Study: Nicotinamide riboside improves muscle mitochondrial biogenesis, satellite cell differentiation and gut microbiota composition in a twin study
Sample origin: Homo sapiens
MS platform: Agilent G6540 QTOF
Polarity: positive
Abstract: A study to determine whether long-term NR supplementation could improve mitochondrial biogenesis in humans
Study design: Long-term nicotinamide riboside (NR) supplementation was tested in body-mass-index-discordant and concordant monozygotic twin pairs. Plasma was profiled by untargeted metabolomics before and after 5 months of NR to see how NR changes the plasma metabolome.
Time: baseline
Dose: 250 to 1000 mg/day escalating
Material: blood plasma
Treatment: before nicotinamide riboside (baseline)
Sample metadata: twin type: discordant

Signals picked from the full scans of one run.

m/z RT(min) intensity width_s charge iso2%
86.097 2.58 4.0e2 3 - -
64.016 2.59 2.2e3 10 - -
425.367 2.59 1.0e3 15 - -
323.136 2.59 6.6e2 7 - -
323.210 2.59 6.0e2 7 - -
166.085 2.59 5.7e2 5 - -
585.475 2.59 5.6e2 48 - -
372.346 2.59 4.1e2 3 - -
302.196 2.60 1.3e3 5 - -
244.193 2.60 1.2e3 9 - -
758.570 2.60 9.1e2 32 - -
285.299 2.60 8.4e2 10 - -
259.014 2.60 8.3e2 4 - -
382.379 2.60 8.1e2 13 - -
283.173 2.60 4.4e2 12 - -
170.128 2.60 4.4e2 15 - -
117.138 2.61 1.5e3 3 - -
72.080 2.61 5.5e2 6 - -
385.348 2.61 5.5e2 4 - -
615.484 2.61 5.4e2 7 - -
386.124 2.61 5.1e2 7 - -
190.050 2.62 6.9e2 2 - -
251.184 2.62 4.5e2 6 - -
178.090 2.63 8.0e2 4 - -
782.568 2.63 4.5e2 19 - -
237.234 2.63 4.0e2 10 - -
257.221 2.63 3.9e2 7 - -
172.133 2.64 6.4e2 4 - -
147.984 2.64 4.3e2 20 - -
288.090 2.64 4.0e2 9 - -
234.219 2.65 4.4e2 6 - -
334.137 2.65 4.1e2 12 - -
251.155 2.66 5.1e2 6 - -
231.085 2.67 1.0e3 4 - -
209.102 2.67 9.6e2 6 - -
210.160 2.67 6.3e2 14 - -
472.377 2.67 4.0e2 13 - -
242.222 2.68 5.0e2 15 - -
406.330 2.68 4.7e2 9 - -
80.947 2.68 4.4e2 16 - -
